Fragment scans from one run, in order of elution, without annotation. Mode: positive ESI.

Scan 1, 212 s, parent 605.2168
605.2160; 999 | 576.2681; 72 | 509.0266; 70 | 454.1066; 76 | 448.0861; 70 | 445.1832; 109 | 402.0419; 84 | 399.0676; 75 | 392.0998; 94 | 341.8192; 78 | 333.0920; 75 | 310.7087; 82 | 249.1104; 135 | 245.1578; 79 | 236.0317; 80 | 216.9558; 87 | 208.9501; 99 | 199.0873; 70

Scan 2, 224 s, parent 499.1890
497.2152; 121 | 327.1078; 119 | 326.0193; 128 | 323.1328; 117 | 321.1955; 112 | 313.0328; 125 | 299.1470; 117 | 241.0791; 125 | 229.0571; 121 | 223.0560; 112 | 219.0691; 180 | 212.1547; 139 | 201.0302; 143 | 182.0549; 156 | 181.0507; 999 | 173.1381; 134 | 155.0733; 165 | 153.0576; 130

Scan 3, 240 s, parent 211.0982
194.0933; 61 | 188.9356; 59 | 151.0504; 78 | 150.9747; 70 | 149.0659; 135 | 133.0361; 108 | 121.0358; 100 | 106.0426; 110 | 105.0397; 999 | 104.9666; 138 | 98.9938; 121 | 95.0568; 144 | 91.0630; 110 | 45.0675; 167

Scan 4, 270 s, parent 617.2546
617.2579; 999 | 615.2318; 108 | 590.0638; 83 | 403.9571; 88 | 403.0946; 84 | 341.0880; 79 | 335.0901; 106 | 316.1633; 100 | 309.1268; 81 | 275.1452; 85 | 213.1429; 92 | 200.9313; 92 | 188.0837; 99 | 145.0882; 153 | 133.0932; 85 | 132.0884; 79 | 113.0694; 99 | 107.0559; 79

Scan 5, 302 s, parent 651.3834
591.3832; 136 | 555.1911; 145 | 459.1103; 125 | 425.0573; 129 | 357.0308; 125 | 338.1173; 179 | 323.0970; 145 | 318.1885; 129 | 315.1605; 123 | 286.2449; 136 | 262.1093; 184 | 261.1093; 999 | 247.1038; 152 | 235.1286; 136 | 233.0969; 125 | 195.1051; 134 | 163.0801; 145 | 121.1209; 123

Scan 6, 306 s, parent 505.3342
505.3325; 999 | 466.1831; 144 | 389.2048; 132 | 345.0653; 144 | 317.1899; 162 | 305.0867; 130 | 304.8020; 144 | 261.1053; 139 | 251.1277; 164 | 246.1459; 164 | 237.1053; 148 | 234.0482; 162 | 209.1172; 137 | 208.0951; 150 | 181.0845; 137 | 163.0754; 137 | 155.0785; 162 | 131.0582; 132

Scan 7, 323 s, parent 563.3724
563.3716; 999 | 561.3023; 119 | 546.3498; 119 | 470.0364; 109 | 404.1976; 109 | 396.0345; 119 | 385.2422; 126 | 375.1763; 134 | 349.2838; 107 | 321.1887; 107 | 315.0445; 124 | 281.1129; 136 | 230.9535; 109 | 223.9596; 109 | 179.0093; 115 | 171.1042; 107 | 154.9869; 109 | 97.0730; 109

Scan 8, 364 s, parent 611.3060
611.3062; 999 | 538.6068; 230 | 514.9114; 170 | 481.1699; 167 | 437.2123; 245 | 423.2013; 305 | 405.1782; 176 | 401.2124; 176 | 301.1591; 199 | 262.1089; 176 | 245.1493; 164 | 227.1337; 173 | 221.0956; 193 | 197.0811; 466 | 194.1712; 230 | 171.1045; 167 | 115.0843; 173 | 83.0973; 176

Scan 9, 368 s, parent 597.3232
597.3234; 999 | 595.3398; 104 | 595.2944; 124 | 574.2624; 112 | 523.3079; 140 | 438.7529; 117 | 437.2158; 234 | 410.2277; 160 | 409.2683; 105 | 409.2166; 185 | 249.1115; 107 | 227.1290; 166 | 198.0655; 110 | 171.1070; 102 | 169.0487; 104 | 126.0464; 127 | 98.9919; 119 | 63.0712; 109

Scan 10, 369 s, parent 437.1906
437.1894; 999 | 417.1283; 98 | 379.1489; 104 | 357.2231; 116 | 349.1539; 86 | 321.1782; 133 | 315.1505; 104 | 303.1143; 79 | 257.0261; 86 | 237.7730; 123 | 235.1474; 119 | 186.8350; 77 | 185.1380; 109 | 177.0151; 114 | 165.1303; 106 | 151.1237; 79 | 135.1214; 86 | 91.0080; 135

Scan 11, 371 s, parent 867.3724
867.3625; 77 | 815.2232; 54 | 782.8421; 58 | 613.1115; 56 | 456.1790; 111 | 456.0581; 56 | 455.2336; 92 | 455.2031; 72 | 455.1618; 179 | 454.2424; 57 | 454.1721; 410 | 453.3961; 56 | 453.1669; 999 | 451.0542; 59 | 369.2097; 54 | 245.1396; 58 | 208.0751; 54 | 74.0693; 54

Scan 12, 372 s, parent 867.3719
610.8749; 33 | 606.9997; 23 | 572.1212; 21 | 456.1603; 36 | 455.1671; 154 | 454.1700; 295 | 453.1670; 999 | 451.2913; 22 | 442.7721; 25 | 437.1879; 38 | 412.2390; 23 | 355.4413; 21 | 352.2256; 21 | 346.8035; 23 | 324.9051; 21 | 314.1778; 22 | 198.1188; 23

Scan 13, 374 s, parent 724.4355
639.0649; 126 | 617.9207; 90 | 616.6959; 95 | 465.3000; 104 | 460.2284; 85 | 449.2454; 87 | 438.2008; 359 | 437.1924; 999 | 395.0271; 113 | 379.8697; 90 | 343.1749; 103 | 307.1913; 82 | 296.2018; 82 | 272.1080; 95 | 251.0511; 101 | 178.1145; 85 | 140.9998; 87 | 109.1040; 92

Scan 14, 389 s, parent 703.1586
409.0528; 584 | 408.0583; 251 | 407.2966; 121 | 407.1161; 161 | 407.0590; 999 | 391.0452; 190 | 390.0517; 228 | 389.0435; 396 | 337.1001; 271 | 299.1918; 121 | 285.0675; 134 | 242.0524; 127 | 215.0221; 118 | 197.0119; 199 | 175.0738; 119 | 149.1071; 125 | 105.0806; 118 | 97.0749; 119

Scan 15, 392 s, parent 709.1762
569.2670; 160 | 442.6998; 105 | 439.2226; 107 | 409.0644; 107 | 392.2063; 110 | 391.1245; 105 | 363.2251; 130 | 361.2368; 142 | 339.1072; 105 | 338.1079; 305 | 337.2446; 172 | 337.1045; 999 | 265.1387; 103 | 245.1329; 107 | 164.0819; 112 | 161.1416; 110 | 109.1349; 115 | 98.8869; 108

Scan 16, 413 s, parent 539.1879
539.1861; 999 | 537.3953; 319 | 497.1672; 149 | 437.1838; 198 | 423.2605; 137 | 418.1517; 146 | 401.2057; 144 | 378.2202; 139 | 313.1913; 139 | 290.1361; 137 | 268.1380; 170 | 233.0790; 156 | 229.0933; 175 | 226.1184; 132 | 222.0034; 142 | 186.1399; 170 | 161.0938; 172 | 119.0930; 154

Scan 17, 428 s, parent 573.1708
573.1686; 999 | 485.1138; 72 | 451.1266; 63 | 399.2231; 62 | 381.0950; 103 | 375.0872; 62 | 373.8256; 66 | 372.1786; 66 | 337.0984; 62 | 291.2305; 64 | 247.1226; 74 | 233.0808; 120 | 227.1267; 61 | 221.1688; 68 | 209.1225; 62 | 127.1195; 75 | 121.0706; 100 | 105.0805; 92

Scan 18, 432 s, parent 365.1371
365.1375; 999 | 349.1765; 80 | 313.0335; 95 | 298.9689; 117 | 243.1010; 245 | 233.1825; 91 | 224.8800; 77 | 212.1001; 124 | 193.1227; 77 | 179.0069; 99 | 176.0750; 80 | 149.1341; 128 | 135.0499; 91 | 122.1098; 95 | 109.1081; 97 | 107.0932; 93 | 106.0468; 119 | 105.0404; 164

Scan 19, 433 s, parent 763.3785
538.0759; 65 | 423.2318; 82 | 422.2325; 193 | 421.9330; 53 | 421.2333; 999 | 420.4684; 77 | 419.0918; 58 | 412.2225; 53 | 378.0971; 58 | 366.1415; 177 | 365.1352; 361 | 319.3676; 54 | 228.1409; 57 | 228.0208; 61 | 184.0787; 136 | 171.1044; 53 | 146.9872; 62 | 110.1112; 61

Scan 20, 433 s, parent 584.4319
576.3268; 117 | 547.3702; 88 | 417.0839; 90 | 365.1369; 95 | 327.2523; 119 | 295.1215; 83 | 243.2969; 98 | 242.2859; 999 | 227.0883; 111 | 224.9277; 95 | 197.2522; 116 | 190.0851; 135 | 181.0659; 93 | 177.1369; 83 | 171.1148; 111 | 165.1023; 90 | 121.0666; 88 | 95.0898; 104

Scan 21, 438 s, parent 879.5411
624.4351; 64 | 584.2661; 57 | 539.3899; 58 | 538.4005; 79 | 537.3932; 118 | 537.2598; 53 | 536.2927; 53 | 491.3387; 60 | 418.0302; 63 | 393.9173; 53 | 367.1438; 106 | 366.1392; 141 | 365.2288; 69 | 365.1334; 999 | 343.1700; 64 | 242.2847; 52 | 205.1265; 62 | 155.8568; 54

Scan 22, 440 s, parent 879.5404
772.9299; 47 | 653.1266; 61 | 583.2724; 58 | 538.3932; 170 | 537.3907; 283 | 534.2971; 49 | 475.0411; 48 | 377.2706; 50 | 367.2606; 62 | 367.1443; 61 | 366.1386; 263 | 365.1367; 999 | 316.1645; 50 | 307.2227; 65 | 295.1729; 54 | 163.0781; 116 | 129.0726; 67 | 125.9148; 47

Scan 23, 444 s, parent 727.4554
727.4613; 999 | 724.3645; 143 | 622.9553; 162 | 597.0632; 125 | 516.6259; 117 | 485.2852; 115 | 365.2361; 149 | 339.2885; 119 | 335.1190; 115 | 319.2145; 143 | 318.1819; 125 | 291.2322; 138 | 277.2436; 158 | 245.1146; 134 | 178.1222; 125 | 177.1129; 149 | 165.0919; 123 | 140.1159; 117

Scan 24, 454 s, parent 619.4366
619.4351; 999 | 617.4238; 158 | 616.1523; 118 | 576.5748; 132 | 477.9045; 144 | 463.2436; 108 | 319.2183; 106 | 297.1190; 120 | 271.0693; 108 | 261.1664; 140 | 260.9802; 118 | 241.0950; 126 | 232.0879; 142 | 223.1454; 120 | 180.9562; 114 | 177.1289; 106 | 167.0362; 132 | 165.0588; 102

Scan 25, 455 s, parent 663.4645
663.4635; 999 | 495.2632; 121 | 478.3083; 95 | 472.9629; 102 | 467.3209; 95 | 418.3022; 95 | 363.2254; 131 | 361.2316; 106 | 301.1688; 102 | 293.1506; 100 | 249.1613; 99 | 203.0279; 102 | 194.9527; 111 | 184.0698; 102 | 175.1502; 122 | 155.0413; 106 | 149.1047; 126 | 93.0789; 141

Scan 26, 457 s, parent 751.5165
751.5200; 999 | 749.4439; 112 | 717.4896; 87 | 670.0334; 82 | 627.5179; 80 | 615.4117; 78 | 574.7188; 91 | 563.3668; 80 | 555.1636; 81 | 546.9089; 91 | 455.9897; 78 | 441.2164; 74 | 417.1441; 96 | 297.1872; 78 | 283.1528; 88 | 184.0773; 77 | 181.1084; 81 | 107.0601; 74

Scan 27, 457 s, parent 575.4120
575.4133; 999 | 573.3615; 124 | 529.3633; 138 | 505.3069; 157 | 489.7927; 116 | 483.3426; 110 | 416.2433; 110 | 395.3068; 102 | 379.2531; 122 | 341.2060; 104 | 321.1992; 128 | 301.1411; 110 | 284.1471; 145 | 258.9894; 120 | 232.9636; 146 | 218.0759; 110 | 211.1513; 124 | 169.1932; 114

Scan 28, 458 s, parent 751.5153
751.5147; 999 | 585.0249; 91 | 509.3860; 104 | 501.3112; 88 | 441.3418; 107 | 436.2119; 91 | 418.9611; 104 | 414.0806; 107 | 410.2749; 87 | 389.2360; 88 | 371.2171; 111 | 363.9038; 96 | 362.2341; 85 | 337.1060; 91 | 303.6750; 95 | 234.0876; 103 | 193.1142; 99 | 184.0762; 141

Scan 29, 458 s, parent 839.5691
839.5716; 999 | 782.5301; 119 | 705.4062; 114 | 537.3855; 142 | 385.1776; 112 | 323.2010; 132 | 320.9286; 119 | 233.1549; 116 | 208.0004; 192 | 195.1082; 121 | 193.0562; 121 | 188.8700; 123 | 175.1054; 142 | 163.1184; 114 | 163.0575; 116 | 149.0732; 117 | 135.1190; 112 | 135.1006; 175

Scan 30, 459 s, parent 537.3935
537.3894; 999 | 395.3463; 207 | 385.1679; 92 | 385.0743; 117 | 291.1866; 111 | 269.1806; 143 | 249.1581; 104 | 238.9113; 111 | 218.9104; 106 | 204.8958; 129 | 199.1127; 94 | 193.1196; 96 | 183.0799; 96 | 180.1600; 137 | 165.0895; 102 | 157.0874; 121 | 144.0202; 106 | 131.0922; 162

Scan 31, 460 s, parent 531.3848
531.3830; 999 | 529.3594; 74 | 503.5300; 85 | 471.1315; 102 | 452.0802; 82 | 445.8969; 82 | 420.1580; 75 | 342.1797; 83 | 281.1361; 75 | 261.1179; 88 | 259.1334; 85 | 228.8647; 83 | 227.1315; 82 | 164.9080; 93 | 163.1514; 75 | 144.0249; 88 | 126.0573; 75 | 80.9586; 104

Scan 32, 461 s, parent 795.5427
795.5446; 999 | 736.3611; 112 | 576.2837; 94 | 559.3359; 94 | 537.3890; 112 | 435.1418; 112 | 431.0711; 88 | 405.2498; 93 | 343.2290; 99 | 315.1048; 85 | 282.8489; 124 | 258.1523; 94 | 256.8891; 96 | 199.1327; 88 | 183.2077; 119 | 178.1144; 83 | 177.1169; 97 | 173.0600; 104

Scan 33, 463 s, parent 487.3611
487.3593; 999 | 479.2480; 76 | 469.2267; 62 | 440.2443; 63 | 425.2957; 79 | 393.1994; 65 | 366.1371; 73 | 339.0982; 61 | 294.2204; 70 | 292.2019; 75 | 208.1094; 90 | 203.1271; 63 | 185.1190; 87 | 173.1409; 107 | 161.1367; 89 | 149.0999; 82 | 142.0946; 66 | 54.0572; 70

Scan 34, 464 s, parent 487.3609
487.3605; 999 | 485.3582; 153 | 484.4799; 118 | 398.0824; 149 | 392.2932; 142 | 347.2398; 121 | 265.1001; 114 | 229.1205; 129 | 228.2518; 123 | 221.2253; 138 | 213.0070; 114 | 189.0941; 129 | 180.8999; 123 | 177.0970; 129 | 176.0774; 114 | 175.1134; 144 | 165.0612; 125 | 164.9299; 136

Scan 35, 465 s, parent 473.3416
473.3438; 999 | 471.3566; 65 | 458.1791; 96 | 418.2376; 65 | 406.1707; 74 | 405.1617; 77 | 386.1756; 68 | 352.8672; 90 | 318.2105; 69 | 293.1850; 68 | 261.1279; 103 | 261.0541; 83 | 258.0821; 71 | 257.2238; 89 | 195.0667; 65 | 191.0729; 63 | 186.0886; 93 | 105.0747; 93

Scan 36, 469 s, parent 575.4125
575.4133; 999 | 514.6267; 26 | 504.3875; 26 | 488.9886; 26 | 485.2769; 22 | 446.5063; 26 | 434.2921; 25 | 427.7098; 25 | 334.9055; 21 | 314.8472; 24 | 291.2345; 22 | 277.1015; 21 | 238.9485; 23 | 235.0865; 21 | 167.1133; 25 | 163.1110; 25 | 150.1407; 28 | 97.9957; 23

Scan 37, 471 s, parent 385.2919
385.2894; 999 | 344.2168; 71 | 325.3812; 105 | 325.3370; 97 | 324.3253; 361 | 302.0979; 65 | 293.1714; 65 | 268.1678; 56 | 267.1661; 50 | 267.0296; 62 | 266.0950; 46 | 239.1269; 79 | 217.1995; 75 | 176.9888; 92 | 168.1402; 56 | 105.0747; 69 | 100.0287; 51 | 81.0786; 76

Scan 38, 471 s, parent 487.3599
487.3589; 999 | 484.7692; 39 | 477.0620; 50 | 410.6621; 42 | 389.2483; 45 | 385.3168; 45 | 337.1138; 51 | 305.1668; 52 | 296.1229; 50 | 272.1472; 57 | 233.1158; 47 | 222.1608; 62 | 200.2029; 47 | 199.9077; 50 | 181.0124; 52 | 158.9366; 48 | 131.0924; 64 | 108.0932; 58

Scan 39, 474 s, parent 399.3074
399.3084; 999 | 330.1134; 81 | 310.2749; 77 | 309.1764; 89 | 298.3090; 76 | 296.3005; 78 | 281.1696; 63 | 258.8233; 83 | 255.7242; 76 | 237.1817; 62 | 233.1337; 78 | 191.1057; 73 | 184.0711; 61 | 163.0829; 61 | 147.0826; 92 | 133.1072; 81 | 117.0735; 78 | 81.0821; 100

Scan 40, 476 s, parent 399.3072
399.3086; 999 | 397.3174; 53 | 331.2159; 52 | 296.2945; 147 | 255.2317; 59 | 253.9314; 62 | 217.0381; 60 | 207.1756; 64 | 195.1832; 60 | 188.9821; 62 | 173.1304; 52 | 167.0823; 48 | 149.1315; 48 | 141.8909; 59 | 133.1164; 69 | 113.0103; 53 | 85.1094; 49 | 80.9533; 56

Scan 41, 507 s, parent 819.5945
816.6431; 104 | 634.6371; 75 | 634.5839; 247 | 634.5185; 75 | 633.5800; 444 | 552.9127; 83 | 537.3940; 244 | 461.2213; 71 | 449.3664; 95 | 341.2949; 125 | 338.7978; 70 | 279.1630; 93 | 265.2525; 71 | 186.0747; 89 | 185.0775; 191 | 184.0774; 999 | 124.1342; 76 | 109.1058; 138

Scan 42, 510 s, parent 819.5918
817.6418; 103 | 816.6628; 116 | 635.5838; 288 | 634.5823; 179 | 633.5756; 280 | 537.3993; 145 | 524.3533; 87 | 354.2795; 87 | 322.2724; 90 | 317.2321; 87 | 314.2827; 102 | 248.2646; 89 | 208.0232; 89 | 186.0233; 89 | 185.0831; 85 | 184.0771; 999 | 146.1702; 87 | 81.0820; 93

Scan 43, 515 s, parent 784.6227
780.5971; 247 | 645.3513; 135 | 578.2133; 126 | 537.3934; 222 | 478.3132; 140 | 446.3384; 135 | 403.3113; 128 | 402.0429; 144 | 395.3509; 243 | 394.3436; 144 | 340.2892; 142 | 309.2711; 252 | 305.3022; 137 | 184.1118; 142 | 184.0780; 999 | 165.1278; 135 | 125.0175; 147 | 95.0956; 135

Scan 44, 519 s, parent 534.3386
534.3378; 999 | 531.4236; 380 | 474.3213; 219 | 465.8910; 268 | 439.3062; 363 | 427.3477; 206 | 422.2107; 582 | 383.4028; 235 | 363.1706; 231 | 278.1693; 219 | 171.1041; 210 | 168.1915; 215 | 144.0202; 433 | 143.0229; 657 | 135.1306; 248 | 131.0422; 210 | 115.0270; 363 | 89.0149; 339

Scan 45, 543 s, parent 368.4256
368.4222; 999 | 350.3166; 140 | 349.3403; 131 | 335.1528; 126 | 325.3318; 275 | 324.3257; 889 | 287.2149; 117 | 252.1544; 117 | 231.1259; 152 | 184.1737; 142 | 175.1187; 173 | 150.9869; 149 | 147.1164; 140 | 145.1101; 114 | 109.1143; 117 | 93.0770; 124 | 91.9377; 128 | 69.9511; 131

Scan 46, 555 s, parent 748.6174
748.6142; 153 | 746.5819; 149 | 745.5370; 118 | 625.5210; 116 | 604.3987; 151 | 573.3885; 114 | 545.3513; 139 | 418.7523; 106 | 407.2274; 134 | 378.3158; 134 | 342.7667; 108 | 284.8169; 166 | 239.0828; 103 | 186.0824; 114 | 185.0822; 124 | 184.0756; 999 | 149.0048; 130 | 147.8448; 130

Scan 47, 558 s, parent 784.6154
737.5558; 130 | 518.3520; 120 | 421.3273; 86 | 396.3477; 136 | 395.3490; 412 | 393.3360; 187 | 390.2755; 156 | 378.1962; 96 | 321.2163; 86 | 213.1312; 90 | 206.8919; 97 | 185.0809; 173 | 184.0750; 999 | 164.0116; 103 | 162.0712; 101 | 120.9721; 89 | 107.0949; 140 | 104.1128; 124

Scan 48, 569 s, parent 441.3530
441.3534; 999 | 438.7900; 160 | 407.3532; 96 | 402.3058; 127 | 333.2777; 101 | 301.1656; 90 | 266.2180; 125 | 261.1182; 96 | 258.1299; 105 | 254.1120; 127 | 242.8450; 120 | 214.0876; 101 | 208.0492; 114 | 191.1003; 79 | 164.9362; 129 | 164.1534; 114 | 125.0285; 92 | 93.0790; 134

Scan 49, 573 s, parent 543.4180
543.4208; 999 | 471.4205; 135 | 434.2351; 142 | 403.3385; 131 | 375.2068; 127 | 370.2582; 431 | 311.3820; 129 | 298.2160; 135 | 253.1367; 133 | 251.1692; 195 | 245.0086; 131 | 240.1194; 140 | 227.0549; 125 | 185.0843; 224 | 183.0696; 347 | 167.0751; 232 | 165.0598; 125 | 139.0808; 144

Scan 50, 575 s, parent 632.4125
632.4125; 999 | 630.3963; 231 | 573.4217; 170 | 572.3925; 310 | 465.1149; 109 | 464.2278; 120 | 458.0553; 117 | 413.3044; 109 | 403.1872; 126 | 308.1479; 115 | 294.1751; 199 | 293.1743; 350 | 290.1442; 194 | 244.1366; 126 | 239.2403; 113 | 229.1687; 113 | 211.1050; 108 | 139.0732; 118

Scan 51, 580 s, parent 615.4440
615.4415; 999 | 507.6651; 91 | 497.4736; 95 | 445.2554; 95 | 413.2440; 95 | 311.2861; 113 | 285.2173; 85 | 275.0998; 92 | 245.0338; 103 | 242.2816; 90 | 239.2558; 84 | 215.1214; 94 | 204.0546; 95 | 199.1018; 84 | 182.0944; 82 | 137.1368; 87 | 134.1021; 92 | 127.0435; 117

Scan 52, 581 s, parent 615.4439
615.4438; 999 | 613.4045; 90 | 573.3765; 98 | 469.3519; 87 | 397.2225; 92 | 391.3453; 92 | 387.2506; 89 | 386.3709; 85 | 382.2323; 92 | 316.1855; 93 | 307.1701; 100 | 263.1684; 103 | 253.0897; 93 | 243.8467; 84 | 145.1269; 125 | 125.0930; 90 | 111.0496; 90 | 99.1007; 93

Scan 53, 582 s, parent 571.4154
571.4136; 999 | 569.5793; 99 | 523.3660; 102 | 514.3936; 132 | 499.3589; 102 | 391.1991; 101 | 373.0652; 120 | 372.1519; 134 | 330.3985; 106 | 306.7343; 113 | 282.2704; 129 | 257.2616; 97 | 207.1039; 102 | 181.0473; 152 | 145.1051; 136 | 144.0822; 122 | 143.0866; 101 | 89.0692; 115

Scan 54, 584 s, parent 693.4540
693.4529; 999 | 691.4453; 81 | 690.4469; 38 | 634.5438; 37 | 606.3812; 41 | 505.3537; 185 | 483.3661; 36 | 457.8721; 35 | 438.2247; 40 | 437.2109; 104 | 422.2304; 34 | 408.3002; 38 | 227.1288; 67 | 212.0983; 41 | 211.0944; 52 | 189.1159; 58 | 155.0932; 40 | 140.9854; 39

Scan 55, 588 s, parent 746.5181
744.4577; 301 | 664.4661; 307 | 605.5417; 323 | 448.9866; 218 | 389.2522; 275 | 320.2339; 215 | 291.2119; 310 | 273.1825; 224 | 264.1585; 221 | 244.1651; 397 | 234.1784; 269 | 233.1750; 282 | 215.1420; 211 | 186.1287; 211 | 184.8941; 211 | 184.0773; 999 | 175.1356; 445 | 87.0547; 250

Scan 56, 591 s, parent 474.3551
474.3542; 999 | 471.4070; 111 | 471.3469; 162 | 455.3228; 111 | 365.1883; 184 | 362.2264; 253 | 360.2138; 125 | 306.1423; 136 | 305.1724; 196 | 272.2841; 113 | 271.1045; 115 | 183.0662; 121 | 179.1074; 109 | 172.0780; 115 | 171.0676; 382 | 153.0586; 208 | 137.0107; 113 | 111.1226; 154

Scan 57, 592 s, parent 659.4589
659.4576; 999 | 607.3869; 252 | 599.4421; 188 | 578.4611; 106 | 552.3379; 120 | 551.3265; 416 | 549.3536; 91 | 547.3427; 216 | 495.2646; 499 | 465.3319; 102 | 463.2684; 98 | 417.2709; 111 | 381.2782; 94 | 353.2057; 137 | 269.1432; 118 | 267.1200; 165 | 223.1459; 87 | 87.0511; 126

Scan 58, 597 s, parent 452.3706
450.2049; 66 | 435.2028; 48 | 414.2739; 196 | 413.3134; 52 | 413.2641; 999 | 363.1414; 46 | 332.1130; 48 | 302.1449; 97 | 301.1371; 249 | 261.3039; 70 | 257.8483; 60 | 181.0654; 62 | 171.0076; 63 | 163.1486; 64 | 151.1552; 62 | 150.0964; 52 | 137.1085; 67 | 78.9944; 45

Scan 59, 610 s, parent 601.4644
601.4631; 999 | 599.4460; 99 | 477.7307; 106 | 475.2270; 91 | 468.2284; 93 | 445.3309; 88 | 435.3822; 93 | 431.2072; 104 | 422.3004; 93 | 421.2472; 95 | 346.1703; 102 | 293.1679; 88 | 277.0088; 113 | 229.0033; 112 | 208.1353; 124 | 161.0460; 152 | 133.1119; 148 | 83.0935; 119

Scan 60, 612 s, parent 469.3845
469.3844; 999 | 466.7832; 32 | 431.3919; 27 | 431.3052; 32 | 430.3975; 32 | 350.1456; 31 | 325.9115; 27 | 325.2407; 27 | 274.2327; 39 | 241.2302; 38 | 231.0814; 29 | 205.9924; 26 | 165.1274; 24 | 151.1527; 35 | 149.0268; 37 | 146.0668; 27 | 105.0744; 26 | 64.9088; 24

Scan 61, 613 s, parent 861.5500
861.5497; 166 | 787.4687; 107 | 733.4246; 106 | 732.4288; 148 | 693.3635; 109 | 676.3575; 166 | 675.3503; 181 | 637.2940; 286 | 619.2859; 166 | 582.2411; 134 | 581.2357; 432 | 563.2258; 217 | 528.2999; 444 | 527.2999; 934 | 473.2339; 122 | 472.2378; 238 | 471.2363; 824 | 415.1740; 999

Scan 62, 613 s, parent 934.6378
934.6382; 201 | 751.4247; 219 | 750.4244; 408 | 749.4258; 816 | 732.4251; 280 | 731.4268; 340 | 693.3605; 872 | 675.3508; 525 | 640.4241; 300 | 639.4273; 398 | 638.3008; 440 | 637.2989; 776 | 583.3643; 380 | 581.2310; 719 | 528.2949; 404 | 527.2988; 999 | 471.2357; 647 | 415.1712; 372

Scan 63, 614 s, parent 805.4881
803.5413; 172 | 732.4156; 132 | 731.4166; 126 | 675.3499; 267 | 581.2285; 132 | 564.2275; 122 | 563.2288; 140 | 529.3059; 112 | 528.3041; 209 | 527.3013; 474 | 473.2354; 114 | 472.2359; 307 | 471.2372; 600 | 417.1796; 129 | 416.1761; 410 | 415.1736; 999 | 204.0316; 112 | 163.1116; 125

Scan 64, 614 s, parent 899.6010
899.6040; 999 | 898.0057; 63 | 694.8439; 72 | 555.3599; 59 | 488.2406; 83 | 453.2430; 67 | 367.2062; 66 | 323.1400; 66 | 258.1678; 64 | 251.1859; 63 | 237.8156; 66 | 234.0965; 74 | 220.1796; 93 | 219.1746; 204 | 200.1208; 99 | 185.1350; 63 | 162.8290; 77 | 117.0971; 137

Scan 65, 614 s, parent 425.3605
425.3604; 999 | 353.1727; 41 | 335.9825; 33 | 324.3131; 30 | 321.1598; 54 | 269.9670; 33 | 267.1720; 26 | 236.2028; 30 | 226.8961; 24 | 214.0902; 29 | 198.1125; 35 | 184.1221; 24 | 163.1564; 37 | 151.0746; 28 | 150.1452; 29 | 139.0871; 32 | 138.9652; 26 | 88.0964; 48

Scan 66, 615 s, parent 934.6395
750.4243; 292 | 749.4205; 519 | 694.3637; 333 | 693.3538; 470 | 675.3420; 285 | 640.3151; 247 | 638.3390; 336 | 638.2906; 477 | 637.2943; 999 | 583.3707; 542 | 581.2409; 669 | 528.3030; 474 | 527.2969; 937 | 471.2347; 896 | 415.1730; 463 | 323.1901; 333 | 273.0916; 474 | 272.1526; 292

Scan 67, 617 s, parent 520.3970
520.3954; 524 | 478.2117; 169 | 408.2729; 181 | 296.1477; 216 | 278.1409; 414 | 255.1391; 167 | 251.1485; 434 | 250.1431; 999 | 232.1363; 184 | 201.0919; 251 | 191.1087; 512 | 188.1573; 155 | 181.1215; 196 | 151.0794; 151 | 149.0996; 163 | 148.1206; 173 | 123.0866; 157 | 90.9150; 159

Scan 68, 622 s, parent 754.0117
424.7332; 398 | 418.3257; 472 | 367.3207; 656 | 352.1727; 638 | 334.1542; 588 | 287.1737; 398 | 258.1624; 539 | 233.1833; 846 | 229.1399; 877 | 214.1656; 405 | 205.1345; 454 | 203.1289; 975 | 200.1257; 772 | 145.0909; 515 | 137.1108; 417 | 135.1280; 527 | 87.0541; 999 | 81.0443; 447

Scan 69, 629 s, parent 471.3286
471.3283; 999 | 469.4460; 129 | 469.3901; 517 | 425.3282; 115 | 362.2343; 392 | 355.1444; 167 | 316.2310; 139 | 296.2866; 160 | 291.1900; 134 | 288.2368; 317 | 287.2685; 125 | 231.1075; 115 | 222.1189; 155 | 184.8891; 143 | 171.1041; 120 | 165.0112; 118 | 154.0282; 115 | 102.0727; 148

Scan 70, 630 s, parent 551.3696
551.3713; 862 | 549.4147; 739 | 548.4239; 917 | 510.4857; 766 | 386.1624; 766 | 381.1718; 903 | 351.2591; 862 | 302.8130; 766 | 299.0028; 711 | 282.2705; 739 | 243.1392; 753 | 224.9840; 848 | 223.8762; 794 | 192.9429; 999 | 162.9077; 753 | 140.9689; 917 | 102.0727; 862 | 72.9463; 780

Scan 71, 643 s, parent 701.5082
701.5088; 999 | 698.4463; 219 | 698.1660; 137 | 681.4645; 143 | 676.9573; 129 | 675.9285; 149 | 577.1620; 131 | 533.4331; 125 | 487.3678; 153 | 473.4043; 125 | 284.8132; 131 | 258.1619; 137 | 242.8513; 131 | 235.1626; 139 | 206.1451; 155 | 157.1263; 135 | 117.0973; 123 | 87.0531; 131

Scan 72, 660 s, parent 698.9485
698.9471; 921 | 696.5651; 753 | 689.4431; 804 | 687.7269; 999 | 644.4931; 830 | 597.4865; 739 | 458.2344; 739 | 449.3672; 830 | 394.2331; 739 | 374.1417; 714 | 371.1597; 726 | 355.1411; 726 | 344.7812; 765 | 229.1418; 830 | 215.1682; 753 | 187.0362; 700 | 186.1297; 804 | 141.0965; 869

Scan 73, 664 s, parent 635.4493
635.4471; 999 | 633.4328; 391 | 633.3586; 76 | 591.2397; 73 | 523.3262; 87 | 521.3086; 188 | 520.8143; 70 | 459.2265; 69 | 413.2635; 68 | 394.7899; 82 | 319.3073; 91 | 204.1399; 73 | 134.0884; 85 | 132.9939; 72 | 126.0664; 85 | 118.0154; 86 | 116.0757; 98 | 83.0954; 98

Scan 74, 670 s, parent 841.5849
841.5876; 472 | 839.6168; 639 | 838.6376; 421 | 531.3253; 345 | 411.7559; 345 | 345.2329; 345 | 316.9329; 360 | 292.1896; 325 | 287.1872; 330 | 284.7017; 411 | 272.2039; 345 | 258.1649; 345 | 229.1480; 330 | 203.1297; 969 | 200.1260; 999 | 199.9674; 370 | 115.1017; 375 | 87.0627; 406

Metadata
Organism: Mus musculus
Acquired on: maXis
Preparation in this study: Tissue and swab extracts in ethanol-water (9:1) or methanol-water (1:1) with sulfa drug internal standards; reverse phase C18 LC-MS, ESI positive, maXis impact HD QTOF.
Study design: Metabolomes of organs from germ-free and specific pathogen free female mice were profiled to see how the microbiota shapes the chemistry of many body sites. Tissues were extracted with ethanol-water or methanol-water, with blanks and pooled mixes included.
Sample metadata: sex: female; genotype: germ free; health: healthy; extract: ethanol-water (9:1); method: extraction ethanol-water (9:1); C18 positive ESI
Study: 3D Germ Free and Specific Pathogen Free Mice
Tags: mouse
Repository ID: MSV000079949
